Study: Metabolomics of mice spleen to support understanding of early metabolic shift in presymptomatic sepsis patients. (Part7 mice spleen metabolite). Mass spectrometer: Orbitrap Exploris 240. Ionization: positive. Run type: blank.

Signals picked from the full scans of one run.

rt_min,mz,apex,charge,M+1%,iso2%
5.53,173.130,4.7e6,-,-,-
5.53,196.118,2.1e6,1,7,-
5.53,157.110,1.3e6,1,7,-
5.53,274.061,1.0e6,1,14,14
5.53,574.313,8.1e5,-,-,-
5.53,573.306,7.2e5,-,-,-
5.53,80.049,6.7e5,-,-,-
5.53,401.185,6.4e5,1,17,18
5.53,746.435,5.8e5,-,-,-
5.53,156.104,5.0e5,-,-,-
5.53,137.087,4.5e5,-,-,-
5.58,118.086,9.9e5,-,-,-
5.68,133.086,5.1e5,1,7,-
5.69,195.123,5.3e6,1,9,1
5.69,89.060,6.2e5,-,-,-
5.75,117.959,7.2e5,-,-,-
5.77,150.969,6.7e5,-,-,-
5.81,269.159,4.7e5,1,10,-
5.82,118.086,9.8e5,-,-,-
5.93,253.128,5.6e5,1,10,-
6.01,239.149,5.3e6,1,12,1
6.01,132.958,1.3e6,-,-,-
6.01,256.175,4.9e5,-,-,-
6.14,225.121,6.9e5,1,9,-
6.15,159.065,4.2e6,1,7,-
6.15,118.086,9.4e5,-,-,-
6.15,314.181,4.5e5,-,-,-
6.16,199.058,2.1e6,1,8,-
6.17,117.055,1.1e6,1,8,-
6.17,316.212,5.4e5,-,-,-
6.19,117.055,1.6e6,1,6,-
6.21,155.154,6.7e6,1,10,-
6.22,283.175,2.8e6,1,12,-
6.22,300.202,2.2e6,1,11,-
6.31,358.207,5.9e5,-,-,-
6.35,114.091,8.5e5,-,-,-
6.36,130.159,2.1e6,1,8,-
6.37,344.228,3.9e6,1,15,-
6.37,327.201,1.3e6,1,14,-
6.39,272.186,8.5e5,1,16,-
6.44,402.233,6.2e5,1,18,-
6.47,132.958,1.3e6,1,3,-
6.49,388.254,5.9e6,1,19,3
6.49,205.084,1.1e6,1,10,-
6.49,117.070,9.0e5,1,11,-
6.49,371.228,5.6e5,-,-,-
6.52,227.175,3.3e6,1,13,-
6.53,174.149,8.9e5,-,-,-
6.58,432.280,2.8e6,1,20,4
6.63,132.958,1.2e6,-,-,-
6.66,476.307,2.4e6,1,22,-
6.70,132.958,1.2e6,-,-,-
6.73,520.333,2.0e6,1,25,5
6.73,275.113,7.7e5,1,13,-
6.74,186.149,4.7e5,-,-,-
6.75,340.259,6.1e5,1,19,-
6.75,206.154,4.7e5,1,15,-
6.78,315.105,5.6e5,1,13,-
6.79,564.359,1.5e6,1,27,6
6.83,608.385,1.1e6,1,28,-
6.85,170.118,3.7e6,1,9,-
6.85,210.110,7.7e5,-,-,-
6.85,188.128,7.5e5,1,11,-
6.87,194.115,1.7e6,1,6,-
6.87,226.141,1.1e6,1,11,-
6.88,172.133,2.1e6,1,10,-
6.88,155.107,1.1e6,1,10,-
6.88,652.412,7.0e5,1,32,-
6.88,173.117,6.5e5,-,-,-
6.90,267.132,2.4e6,1,12,-
6.90,200.128,1.7e6,-,-,-
6.90,718.721,7.8e5,3,121,-
6.90,245.150,5.8e5,-,-,-
6.91,159.065,5.7e6,1,7,-
6.91,236.113,4.4e6,1,10,-
6.92,217.107,1.8e6,1,11,-
6.92,348.722,4.8e5,-,-,-
6.92,696.438,4.7e5,1,35,-
6.95,276.181,1.2e6,-,-,-
6.95,689.710,5.4e5,3,119,-
6.96,379.249,6.9e5,2,38,-
6.96,227.175,4.6e5,-,-,-
6.96,294.179,4.5e5,-,-,-
6.99,401.262,7.3e5,2,41,-
6.99,933.407,5.2e5,-,-,-
7.00,320.207,1.3e6,-,-,-
7.02,423.275,8.1e5,2,55,-
7.05,445.288,1.0e6,2,44,-
7.07,467.301,9.8e5,2,47,-
7.07,203.121,6.0e5,1,11,-
7.07,364.233,5.3e5,-,-,-
7.08,453.344,5.0e5,-,-,-
7.09,489.315,1.0e6,2,40,-
7.11,511.328,9.0e5,2,52,-
7.11,88.022,8.1e5,-,-,-
7.12,241.204,2.9e6,2,31,-
7.13,533.341,9.9e5,2,53,-
7.13,280.238,5.5e5,-,-,-
7.15,159.065,2.9e6,1,7,-
7.15,366.176,1.2e6,-,-,-
7.15,219.138,9.8e5,-,-,-
7.15,335.134,5.2e5,-,-,-
7.15,229.143,4.9e5,-,-,-
7.16,352.160,2.7e7,1,16,3
7.16,275.113,1.4e7,1,13,2
7.16,357.116,6.4e6,1,15,-
7.16,229.227,9.4e5,-,-,-
7.16,555.354,8.2e5,2,52,-
7.16,373.090,8.0e5,-,-,-
7.17,577.367,8.0e5,2,56,-
7.18,209.201,7.1e6,1,15,-
7.18,223.130,5.3e5,-,-,-
7.19,599.380,7.0e5,2,54,-
7.20,621.393,5.4e5,2,72,-
7.22,218.211,5.1e6,1,11,-
7.22,251.185,1.9e6,1,13,-
7.22,273.167,5.0e5,-,-,-
7.24,103.039,1.3e6,-,-,-
7.24,177.112,1.3e6,-,-,-
7.24,199.094,1.1e6,-,-,-
7.24,121.049,5.5e5,-,-,-
7.26,183.078,2.7e6,-,-,-
7.26,155.047,1.0e6,-,-,-
7.27,189.037,6.1e5,-,-,-
7.28,161.096,3.5e6,1,12,-
7.28,88.022,1.1e6,-,-,-
7.28,179.107,9.8e5,-,-,-
7.28,181.071,7.1e5,-,-,-
7.28,163.060,6.9e5,-,-,-
7.28,179.961,6.7e5,-,-,-
7.28,151.112,6.6e5,-,-,-
7.28,223.130,5.9e5,-,-,-
7.28,133.101,4.9e5,-,-,-
7.29,231.207,2.3e6,-,-,-
7.29,225.043,2.0e6,-,-,-
7.29,211.094,9.1e5,-,-,-
7.29,265.035,7.8e5,-,-,-
7.29,202.144,5.2e5,-,-,-
7.29,189.112,4.7e5,-,-,-
7.31,367.238,2.4e6,-,-,-
7.32,163.133,1.5e7,1,9,-
7.32,107.070,6.9e6,-,-,-
7.32,89.060,4.6e6,-,-,-
7.32,101.096,1.7e6,-,-,-
7.32,83.086,6.1e5,-,-,-
7.33,227.125,1.8e6,-,-,-
7.33,172.133,1.8e6,-,-,-
7.33,155.107,9.0e5,-,-,-
7.33,195.099,7.0e5,-,-,-
7.35,129.091,7.0e5,-,-,-
7.38,177.127,6.7e5,-,-,-
7.38,839.535,6.6e5,-,-,-
7.38,186.149,6.0e5,-,-,-
7.38,783.366,5.5e5,-,-,-
7.38,839.319,5.2e5,-,-,-
7.39,171.149,2.8e7,1,9,-
7.39,322.210,4.6e6,1,15,-
7.39,300.228,3.7e6,-,-,-
7.39,255.207,2.4e6,-,-,-
7.39,89.071,1.3e6,-,-,-
7.40,200.165,5.9e6,1,11,-
7.40,254.173,2.8e6,-,-,-
7.40,222.146,1.3e6,-,-,-
7.40,183.138,1.1e6,-,-,-
7.40,207.159,6.1e5,-,-,-
7.40,165.127,5.6e5,-,-,-
7.40,852.328,5.4e5,-,-,-
7.41,774.672,1.3e6,-,-,-
7.41,225.043,1.2e6,-,-,-
7.41,289.212,1.0e6,-,-,-
7.41,95.085,9.8e5,-,-,-
7.41,758.417,4.9e5,-,-,-
7.42,920.070,9.6e5,-,-,-
7.42,715.725,9.5e5,-,-,-
7.42,804.938,9.1e5,-,-,-
7.42,774.800,8.2e5,-,-,-
7.42,805.190,7.4e5,-,-,-
7.42,885.341,7.1e5,-,-,-
7.42,774.924,6.4e5,-,-,-
7.42,715.613,5.5e5,-,-,-
7.44,350.181,1.9e6,-,-,-
7.44,355.137,1.2e6,-,-,-
7.48,309.227,7.9e5,-,-,-
7.55,187.126,1.0e7,1,10,-
7.55,751.962,5.3e5,-,-,-
7.56,212.164,1.1e6,-,-,-
7.58,214.090,3.3e6,-,-,-
7.58,158.027,7.2e5,-,-,-
7.58,236.072,6.6e5,-,-,-
7.59,268.188,8.3e5,-,-,-
7.59,109.065,5.1e5,-,-,-
7.60,364.197,8.1e6,1,17,-
7.60,369.152,4.3e6,-,-,-
7.60,287.149,2.3e6,-,-,-
7.60,214.180,1.9e6,-,-,-
7.62,238.179,5.5e5,-,-,-
7.63,181.122,8.8e5,-,-,-
7.63,203.128,8.4e5,-,-,-
7.63,439.278,6.4e5,-,-,-
7.64,483.304,1.0e6,-,-,-
